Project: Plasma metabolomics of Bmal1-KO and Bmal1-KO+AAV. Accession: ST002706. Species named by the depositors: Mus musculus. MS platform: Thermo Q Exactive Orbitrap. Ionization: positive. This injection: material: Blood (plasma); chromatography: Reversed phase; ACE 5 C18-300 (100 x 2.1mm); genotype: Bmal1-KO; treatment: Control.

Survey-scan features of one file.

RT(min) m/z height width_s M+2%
11.61 653.253 4.8e5 2 -
11.61 81.521 4.4e5 2 -
11.61 144.081 4.1e5 3 -
11.61 203.081 2.7e5 3 -
11.61 74.024 1.5e5 1 -
11.61 226.560 1.5e5 2 -
11.61 279.092 7.9e5 3 -
11.61 609.289 1.7e5 2 -
11.61 143.072 1.1e5 2 -
11.61 304.140 1.7e5 3 -
11.62 632.276 2.1e5 2 -
11.62 248.554 1.2e5 2 -
11.62 147.068 2.5e5 3 -
11.62 185.046 1.6e5 3 -
11.62 151.544 1.3e5 3 -
11.63 350.206 4.6e5 3 -
11.63 70.013 1.5e5 66 -
11.63 164.534 2.4e5 3 -
11.63 79.018 1.9e5 3 -
11.63 163.052 1.7e5 3 -
11.64 81.521 5.7e5 2 -
11.64 199.987 1.4e5 74 -
11.64 185.116 1.1e5 91 -
11.64 115.112 1.9e5 9 -
11.65 343.294 1.7e5 3 -
11.65 227.163 3.9e5 3 -
11.66 81.521 6.0e5 2 -
11.66 102.536 4.6e5 83 -
11.66 245.174 4.2e5 3 -
11.66 172.169 1.7e5 3 -
11.68 251.127 1.7e5 3 -
11.68 91.028 1.4e5 82 -
11.68 185.153 6.1e5 7 -
11.68 167.143 3.2e5 4 -
11.68 195.137 1.8e5 5 -
11.68 207.135 2.4e5 3 -
11.71 81.521 5.6e5 2 -
11.71 151.075 5.0e5 4 -
11.71 175.111 1.1e5 3 -
11.75 344.211 1.2e5 4 -
11.76 81.521 5.2e5 1 -
11.78 289.216 1.2e5 3 -
11.79 167.012 6.1e5 89 -
11.79 81.070 3.1e5 4 -
11.79 257.174 1.3e5 3 -
11.80 295.225 2.3e5 4 -
11.81 331.247 5.5e5 4 -
11.81 145.122 4.8e5 3 -
11.81 289.236 4.2e5 3 -
11.81 73.065 2.7e5 3 -
11.81 313.236 1.5e5 4 -
11.82 255.158 3.3e5 3 -
11.82 353.229 1.6e5 4 -
11.82 272.185 1.3e5 3 -
11.82 165.091 1.1e5 5 -
11.82 81.521 6.0e5 7 -
11.82 300.198 4.4e5 3 5
11.82 104.030 1.3e5 63 -
11.84 73.532 1.3e5 18 -
11.84 540.365 2.0e5 4 -
11.84 213.148 1.6e5 7 -
11.85 225.148 1.8e5 3 -
11.87 560.333 5.0e5 3 9
11.88 104.107 9.3e5 3 -
11.88 584.333 2.3e5 3 8
11.95 237.148 1.8e5 3 -
11.96 245.116 1.5e5 3 -
11.96 378.239 1.5e5 3 -
11.96 143.997 1.2e5 84 -
11.96 201.184 1.2e5 8 -
11.97 304.175 2.1e5 3 -
11.98 331.226 1.7e5 3 -
11.98 309.130 1.1e5 3 -
12.01 95.044 2.5e5 92 -
12.02 199.169 9.1e5 4 -
12.02 221.152 3.3e5 5 -
12.05 81.521 5.9e5 8 -
12.05 214.089 3.5e5 4 5
12.05 94.546 2.0e5 90 -
12.05 73.532 1.3e5 73 -
12.06 167.106 1.5e5 91 -
12.11 367.331 5.5e5 3 -
12.11 389.313 1.3e5 3 -
12.11 177.127 1.3e5 3 -
12.11 100.011 1.3e5 91 -
12.11 157.083 1.3e5 90 -
12.12 296.255 7.9e5 3 -
12.13 139.111 5.4e5 282 -
12.13 229.179 3.1e5 3 -
12.13 211.132 1.5e5 5 -
12.14 241.179 2.2e5 4 -
12.14 259.190 4.4e5 3 -
12.15 169.158 8.7e5 4 -
12.17 172.169 1.9e5 3 -
12.17 81.521 5.6e5 5 -
12.18 151.035 2.8e5 90 -
12.19 155.143 1.7e5 4 -
12.21 387.179 9.1e5 3 4
12.21 409.161 8.1e5 3 4
12.21 425.135 6.3e5 3 9
12.21 404.206 6.1e5 3 4
12.21 432.237 3.0e5 3 -
12.21 253.143 1.7e5 3 -
12.22 81.521 4.6e5 1 -
12.23 239.088 1.1e5 88 -
12.24 183.138 2.2e5 31 -
12.25 290.268 5.9e5 3 -
12.25 209.189 1.8e5 5 -
12.26 156.042 5.5e5 77 8
12.26 277.179 3.5e5 3 -
12.26 181.085 3.1e5 3 -
12.26 219.137 2.6e5 3 -
12.26 262.143 1.4e5 3 -
12.28 185.153 6.6e5 6 -
12.28 167.143 2.7e5 5 -
12.29 81.521 5.8e5 5 -
12.32 311.184 6.6e5 3 -
12.32 223.169 1.1e5 17 -
12.32 293.208 1.7e5 3 -
12.32 253.215 1.4e5 3 -
12.33 281.137 3.2e5 3 -
12.33 123.117 1.8e5 74 -
12.34 302.214 2.7e5 3 -
12.34 227.200 1.9e5 4 -
12.35 209.153 2.6e5 5 -
12.36 135.117 2.6e5 5 -
12.36 267.158 1.4e5 5 -
12.36 81.521 5.6e5 6 -
12.36 111.519 3.2e5 98 -
12.40 315.252 2.4e5 3 -
12.40 297.242 2.3e5 3 -
12.40 279.231 2.1e5 3 -
12.40 337.234 1.7e5 3 -
12.46 337.272 1.8e5 3 -
12.48 272.257 3.1e5 3 -
12.49 122.547 5.8e5 83 -
12.49 81.521 5.7e5 9 -
12.50 502.292 1.3e5 4 -
12.51 181.158 1.8e5 5 -
12.51 603.291 1.4e5 3 -
12.51 250.999 1.3e5 4 -
12.51 327.007 7.2e5 4 95
12.51 361.272 5.6e5 3 3
12.51 331.001 2.2e5 4 12
12.51 621.302 2.2e5 3 8
12.52 129.127 3.9e5 4 -
12.53 468.307 1.7e5 3 -
12.53 357.278 1.7e5 3 -
12.54 380.255 4.7e5 3 -
12.55 476.276 1.1e5 3 -
12.56 231.231 1.6e5 3 -
12.57 177.054 9.5e5 3 -
12.57 149.023 4.8e5 5 -
12.57 223.096 4.3e5 3 -
12.57 245.078 2.2e5 3 -
12.58 354.284 7.1e5 3 3
12.61 81.521 5.5e5 7 -
12.61 273.205 2.1e5 3 -
12.61 191.143 1.7e5 3 -
12.62 227.163 1.5e5 5 -
12.62 579.292 2.0e5 3 -
12.63 310.234 1.5e5 3 -
12.64 288.252 2.2e5 3 -
12.65 643.284 1.4e5 3 -
12.65 603.291 6.6e5 3 7
12.66 621.302 2.7e5 3 7
12.68 421.316 1.0e6 3 4
12.68 243.195 2.4e5 3 -
12.68 407.300 2.2e5 3 -
12.68 414.214 1.5e5 2 -
12.68 228.120 1.2e5 3 -
12.69 211.169 1.8e5 8 -
12.69 768.536 1.5e5 2 12
12.69 81.521 4.5e5 2 -
12.69 542.323 2.9e5 3 -
12.70 213.184 4.9e5 4 -
12.71 476.276 4.3e5 3 6
12.71 490.289 2.0e5 3 -
12.72 81.521 4.9e5 4 -
12.72 193.122 1.5e5 4 -
12.72 209.153 2.5e5 4 -
12.73 500.276 1.3e5 3 -
12.73 111.117 4.2e5 4 -
12.75 257.114 2.1e5 5 -
12.77 81.521 4.8e5 2 -
12.78 256.263 2.4e5 4 -
12.80 494.323 7.8e5 5 -
12.80 81.521 4.3e5 2 -
12.80 540.305 2.8e5 3 -
12.81 564.305 2.0e5 2 -
12.81 105.111 1.2e5 7 -
12.84 195.137 1.5e5 5 -
12.84 452.276 1.2e5 3 -
12.85 81.521 4.5e5 3 -
12.85 119.090 2.1e5 90 -
12.85 512.334 3.9e5 3 -
12.87 241.179 1.1e5 5 -
12.87 219.195 1.1e5 3 -
12.89 214.252 3.1e5 5 -
12.89 546.282 1.2e5 3 -
